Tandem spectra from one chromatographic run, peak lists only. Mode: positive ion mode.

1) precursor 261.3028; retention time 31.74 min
109.085;11, 159.179;7, 176.117;21, 189.021;2, 199.148;12, 201.162;56, 203.128;30, 215.192;100, 243.142;74

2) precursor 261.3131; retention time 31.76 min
149.117;28, 173.177;35, 191.207;4, 201.140;32, 215.119;20, 243.163;100

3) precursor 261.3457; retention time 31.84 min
197.053;6, 201.073;57, 204.242;21, 215.224;53, 225.146;9, 243.172;100, 252.975;42

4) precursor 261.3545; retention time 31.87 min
197.177;36, 199.190;28, 215.128;100, 243.165;78

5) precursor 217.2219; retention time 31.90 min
130.178;68, 175.054;100

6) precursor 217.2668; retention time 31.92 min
198.917;3, 215.242;100

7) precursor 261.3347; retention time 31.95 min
173.175;5, 201.241;38, 225.180;100, 243.023;91

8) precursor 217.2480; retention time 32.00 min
105.116;100, 174.960;68, 201.117;89

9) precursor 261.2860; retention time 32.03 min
124.143;11, 164.117;7, 169.085;13, 173.180;11, 187.243;16, 201.086;19, 203.104;16, 225.149;9, 237.054;8, 243.203;100

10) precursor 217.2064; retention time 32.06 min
173.143;2, 174.981;100

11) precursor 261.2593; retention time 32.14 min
151.117;100, 199.242;32, 215.148;93, 216.054;16, 218.207;7, 243.193;90

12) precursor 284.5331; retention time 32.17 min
107.113;29, 121.148;11, 135.116;8, 179.210;11, 186.241;8, 198.117;42, 214.243;100, 215.180;45, 216.963;79, 239.193;64

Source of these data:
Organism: Chlosyne lacinia
Extract: methanol:water 7:3
Method: positive mode, ion trap
Study: C.lacinia e T. diversifolia
MassIVE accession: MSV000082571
